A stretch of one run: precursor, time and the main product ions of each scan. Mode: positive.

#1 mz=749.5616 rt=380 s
184.0735,74
359.2587,201
360.2606,248
361.2744,48
362.2790,50
388.2615,37
389.2626,31
390.2766,138
391.2807,128
579.5353,1000
594.5616,33
608.5109,201

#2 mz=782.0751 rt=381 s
184.0734,164
579.5355,1000
751.5511,49

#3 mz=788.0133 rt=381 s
184.0737,738
185.0773,31
603.5339,32
784.5879,1000

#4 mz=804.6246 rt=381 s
184.0728,532
185.0771,52
186.0789,40
603.5366,134
647.5025,65
649.5120,40
745.4803,61
746.5690,1000
784.5867,996
787.5961,936
788.5438,571

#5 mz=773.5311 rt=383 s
184.0737,1000
185.0767,96
195.0036,121
579.5358,291
583.5477,40
601.5229,36
627.5287,52
768.5545,33

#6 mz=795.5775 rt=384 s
184.0733,93
579.5358,1000
605.5541,68
606.5547,679
654.5558,49
737.5801,72
772.5886,88
773.5134,33
773.5880,583
778.5612,242

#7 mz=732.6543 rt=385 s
125.0003,70
184.0733,1000
184.8560,45
184.9623,60
185.0755,421
714.6002,206
730.2783,101

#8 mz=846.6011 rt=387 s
184.0739,61
675.5374,1000
816.5561,718
846.5991,266

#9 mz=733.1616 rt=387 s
184.0736,1000
185.0769,231
186.0777,72
575.3064,172
605.3165,501
605.5536,50

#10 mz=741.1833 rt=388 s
184.0734,147
185.0766,77
186.0792,84
732.6073,49
733.6088,168
738.5828,1000

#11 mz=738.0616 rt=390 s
124.9993,32
184.0735,1000
185.0768,418
186.0777,343
187.0813,49

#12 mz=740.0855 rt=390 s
184.0732,158
185.0762,69
186.0774,57
737.5811,1000

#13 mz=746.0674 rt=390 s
184.0729,239
601.5245,67
734.5685,326
735.5720,287
737.5800,1000
738.5807,79
742.5566,95

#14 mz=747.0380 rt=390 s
146.9830,37
184.0726,399
185.0768,41
573.4919,68
574.4847,58
601.5190,96
697.4829,97
698.4825,70
734.5674,606
735.5676,557
736.5741,58
737.5757,1000
738.5842,125
740.5637,35
742.5627,42

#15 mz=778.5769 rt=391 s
551.5052,65
573.4870,136
579.5364,63
637.5200,1000
697.4781,198
756.5526,896

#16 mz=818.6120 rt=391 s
184.0730,438
677.5370,63
735.5698,80
760.5864,1000
810.6020,895
818.6143,615

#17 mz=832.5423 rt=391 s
184.0728,227
677.5466,41
735.5745,60
760.5875,1000
810.6013,189
818.6121,515

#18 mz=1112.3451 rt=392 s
184.0730,83
490.2729,40
491.2816,36
649.5186,36
734.5712,75
735.5740,37
756.5493,46
760.5845,477
810.6018,73
818.6128,250
832.5755,1000

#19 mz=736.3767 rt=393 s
184.0733,1000
185.0763,412
186.0779,185
311.2602,33
674.5153,65
734.2281,73

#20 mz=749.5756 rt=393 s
184.0738,62
279.2693,37
280.2729,32
364.2630,441
365.2661,338
385.2750,759
386.2788,1000
508.2840,52
509.2874,80
607.5073,33
608.5130,445
731.5215,69
736.5786,242
747.1412,36

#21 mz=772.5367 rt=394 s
146.9816,41
184.0730,679
185.0765,63
577.5204,39
599.5016,54
600.5041,82
601.5108,41
629.5404,203
631.5079,62
723.4962,74
724.5004,105
725.5050,55
727.4687,74
729.4828,105
760.5892,1000
761.5897,997
762.5869,778
763.5892,136
770.5192,351
770.5878,468

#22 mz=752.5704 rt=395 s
609.5270,1000
610.5272,55
611.5321,401
750.5457,449

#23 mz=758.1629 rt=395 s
184.0738,1000
185.0769,36
609.5275,95
611.5306,114
750.5440,39
752.5524,164

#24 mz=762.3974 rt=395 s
125.0002,50
184.0735,1000
185.0760,425
186.0778,231
757.6261,118
758.6250,81
760.1672,103

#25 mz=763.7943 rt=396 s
184.0738,1000
185.0766,393
186.0780,275
187.0807,34
761.1601,54

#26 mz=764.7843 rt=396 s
184.0736,1000
185.0769,441
186.0783,398
187.0810,78
579.5366,341
623.5049,114
762.1656,30

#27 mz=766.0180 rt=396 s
184.0745,484
185.0768,236
186.0776,241
187.0800,52
579.5366,468
623.4991,137
625.5209,61
763.5980,1000

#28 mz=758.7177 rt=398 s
184.0741,1000
185.0757,146
327.2901,50
613.5202,549
722.5123,50
754.5443,514

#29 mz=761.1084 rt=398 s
125.0004,53
184.0735,1000
185.0760,187
759.1628,52

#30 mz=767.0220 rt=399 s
184.0742,601
185.0761,118
760.5869,209
761.5917,1000

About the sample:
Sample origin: Mus musculus
Run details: material: retinal tissue; genotype: wild type; time: 1 year old
Project: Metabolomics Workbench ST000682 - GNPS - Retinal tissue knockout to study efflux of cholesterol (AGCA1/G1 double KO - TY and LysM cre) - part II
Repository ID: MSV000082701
